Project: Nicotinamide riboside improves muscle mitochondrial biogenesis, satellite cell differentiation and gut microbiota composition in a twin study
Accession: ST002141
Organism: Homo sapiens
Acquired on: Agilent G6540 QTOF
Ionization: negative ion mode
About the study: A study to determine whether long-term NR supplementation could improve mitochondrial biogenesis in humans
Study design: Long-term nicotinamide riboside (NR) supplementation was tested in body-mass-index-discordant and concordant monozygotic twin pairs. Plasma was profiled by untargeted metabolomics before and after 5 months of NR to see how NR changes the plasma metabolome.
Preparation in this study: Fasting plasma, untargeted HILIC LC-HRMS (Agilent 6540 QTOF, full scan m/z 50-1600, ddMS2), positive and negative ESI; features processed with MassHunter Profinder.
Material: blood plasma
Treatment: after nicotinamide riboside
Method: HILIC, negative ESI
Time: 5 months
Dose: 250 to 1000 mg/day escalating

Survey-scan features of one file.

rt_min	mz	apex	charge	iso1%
11.21	613.000	1.2e3	-	-
11.22	406.995	1.3e3	-	-
11.23	318.986	1.7e3	-	-
11.23	480.997	1.3e3	-	-
11.24	458.992	1.2e3	-	-
11.24	422.998	1.2e3	-	-
11.26	344.987	1.4e3	-	-
11.27	540.996	1.3e3	-	-
11.29	332.999	1.5e3	-	-
11.29	388.996	1.2e3	-	-
11.29	420.997	1.2e3	-	-
11.30	687.003	1.2e3	-	-
11.31	460.995	1.3e3	-	-
11.31	547.002	1.2e3	-	-
11.32	340.999	1.2e3	-	-
11.32	751.002	1.2e3	-	-
11.33	647.000	1.3e3	-	-
11.33	594.996	1.2e3	-	-
11.33	498.996	1.2e3	-	-
11.34	356.996	1.6e3	-	-
11.34	572.993	1.2e3	-	-
11.36	410.992	1.3e3	-	-
11.36	520.994	1.2e3	-	-
11.37	484.996	1.3e3	-	-
11.37	404.998	1.2e3	-	-
11.38	336.993	1.6e3	-	-
11.38	518.995	1.3e3	-	-
11.38	423.002	1.3e3	-	-
11.38	373.000	1.3e3	-	-
11.38	262.994	1.2e3	-	-
11.39	408.993	2.0e3	-	-
11.39	620.999	1.2e3	-	-
11.40	396.993	1.6e3	-	-
11.40	356.992	1.3e3	-	-
11.40	565.001	1.3e3	-	-
11.40	394.987	1.3e3	-	-
11.40	524.994	1.3e3	-	-
11.42	326.992	1.9e3	-	-
11.42	487.000	1.2e3	-	-
11.43	564.995	1.5e3	-	-
11.43	418.994	1.4e3	-	-
11.43	599.003	1.2e3	-	-
11.44	590.997	1.4e3	-	-
11.44	514.999	1.3e3	-	-
11.44	296.997	1.2e3	-	-
11.44	555.002	1.2e3	-	-
11.45	505.001	1.3e3	-	-
11.46	428.994	1.2e3	-	-
11.47	603.001	1.3e3	-	-
11.47	306.999	1.2e3	-	-
11.47	466.998	1.2e3	-	-
11.49	374.991	1.7e3	-	-
11.49	380.997	1.2e3	-	-
11.50	426.989	1.4e3	-	-
11.51	450.994	1.5e3	-	-
11.52	244.987	1.9e3	-	-
11.52	422.999	1.3e3	-	-
11.52	655.000	1.2e3	-	-
11.54	274.996	1.3e3	-	-
11.55	522.998	1.4e3	-	-
11.55	386.992	1.2e3	-	-
11.56	372.991	1.5e3	-	-
11.57	584.993	1.2e3	-	-
11.58	546.998	1.3e3	-	-
11.58	400.994	1.2e3	-	-
11.59	338.996	1.2e3	-	-
11.60	536.998	1.3e3	-	-
11.60	719.003	1.2e3	-	-
11.61	226.994	1.7e3	-	-
11.61	374.991	1.5e3	-	-
11.62	533.000	1.3e3	-	-
11.62	490.991	1.2e3	-	-
11.63	341.003	1.3e3	-	-
11.63	424.993	1.3e3	-	-
11.65	259.001	1.3e3	-	-
11.66	582.999	1.3e3	-	-
11.67	376.990	1.7e3	-	-
11.69	328.989	1.3e3	-	-
11.70	528.995	1.4e3	-	-
11.70	644.998	1.2e3	-	-
11.71	472.996	1.4e3	-	-
11.72	378.997	1.3e3	-	-
11.72	605.000	1.3e3	-	-
11.72	392.992	1.3e3	-	-
11.73	468.996	1.3e3	-	-
11.73	382.996	1.3e3	-	-
11.74	488.997	1.5e3	-	-
11.74	454.996	1.3e3	-	-
11.74	348.994	1.3e3	-	-
11.74	484.996	1.3e3	-	-
11.75	408.996	1.5e3	-	-
11.75	462.997	1.2e3	-	-
11.76	344.982	1.3e3	-	-
11.76	555.001	1.2e3	-	-
11.77	450.996	1.3e3	-	-
11.78	549.001	1.2e3	-	-
11.79	294.985	1.7e3	-	-
11.79	422.999	1.2e3	-	-
11.79	406.993	1.2e3	-	-
11.79	382.997	1.2e3	-	-
11.79	274.993	1.2e3	-	-
11.81	470.995	1.6e3	-	-
11.81	408.990	1.5e3	-	-
11.81	651.006	1.3e3	-	-
11.82	560.998	1.4e3	-	-
11.82	416.999	1.4e3	-	-
11.82	504.995	1.3e3	-	-
11.84	731.002	1.4e3	-	-
11.84	456.998	1.2e3	-	-
11.84	228.992	1.2e3	-	-
11.84	843.006	1.2e3	-	-
11.85	602.997	1.4e3	-	-
11.85	515.000	1.3e3	-	-
11.85	572.998	1.2e3	-	-
11.86	436.992	1.2e3	-	-
11.88	530.999	1.4e3	-	-
11.88	322.992	1.2e3	-	-
11.89	482.996	1.3e3	-	-
11.89	524.999	1.2e3	-	-
11.90	341.000	1.2e3	-	-
11.90	582.998	1.2e3	-	-
11.90	588.999	1.2e3	-	-
11.91	526.993	1.2e3	-	-
11.92	374.994	1.4e3	-	-
11.92	486.996	1.3e3	-	-
11.93	318.986	1.4e3	-	-
11.93	667.000	1.2e3	-	-
11.94	568.998	1.2e3	-	-
11.94	598.999	1.2e3	-	-
11.94	292.988	1.2e3	-	-
11.95	502.996	1.4e3	-	-
11.95	437.000	1.3e3	-	-
11.96	256.987	1.3e3	-	-
11.99	538.995	1.3e3	-	-
11.99	424.997	1.2e3	-	-
12.00	356.996	1.5e3	-	-
12.00	374.991	1.3e3	-	-
12.00	406.997	1.2e3	-	-
12.00	513.000	1.2e3	-	-
12.01	376.993	1.3e3	-	-
12.01	370.994	1.3e3	-	-
12.01	430.993	1.3e3	-	-
12.01	522.998	1.2e3	-	-
12.02	582.995	1.2e3	-	-
12.03	466.998	1.8e3	-	-
12.04	505.000	1.4e3	-	-
12.04	296.998	1.4e3	-	-
12.04	596.999	1.2e3	-	-
12.04	423.004	1.2e3	-	-
12.04	318.982	1.2e3	-	-
12.05	547.003	1.2e3	-	-
12.06	340.996	1.2e3	-	-
12.06	334.992	1.2e3	-	-
12.07	390.999	1.7e3	-	-
12.07	344.989	1.3e3	-	-
12.08	637.001	1.2e3	-	-
12.09	422.999	1.4e3	-	-
12.09	400.994	1.3e3	-	-
12.10	442.993	1.3e3	-	-
12.10	579.001	1.2e3	-	-
12.10	388.993	1.2e3	-	-
12.11	490.996	1.5e3	-	-
12.11	483.000	1.3e3	-	-
12.12	576.998	1.2e3	-	-
12.13	400.997	1.2e3	-	-
12.14	524.996	1.3e3	-	-
12.14	336.991	1.2e3	-	-
12.15	462.996	1.3e3	-	-
12.16	318.988	1.5e3	-	-
12.16	434.995	1.4e3	-	-
12.16	594.997	1.2e3	-	-
12.16	420.994	1.2e3	-	-
12.18	518.999	1.2e3	-	-
12.20	506.990	1.4e3	-	-
12.21	406.995	1.4e3	-	-
12.21	612.999	1.2e3	-	-
12.22	523.001	1.3e3	-	-
12.22	416.998	1.3e3	-	-
12.22	392.989	1.2e3	-	-
12.23	568.999	1.4e3	-	-
12.24	534.998	1.4e3	-	-
12.24	456.993	1.3e3	-	-
12.25	616.999	1.2e3	-	-
12.26	494.997	1.3e3	-	-
12.26	423.004	1.2e3	-	-
12.29	452.998	1.5e3	-	-
12.29	422.993	1.3e3	-	-
12.29	444.993	1.2e3	-	-
12.30	482.999	1.3e3	-	-
12.30	474.997	1.2e3	-	-
12.31	614.999	1.3e3	-	-
12.33	505.002	1.2e3	-	-
12.36	604.997	1.3e3	-	-
12.39	490.999	1.3e3	-	-
12.39	341.004	1.2e3	-	-
12.42	336.992	1.2e3	-	-
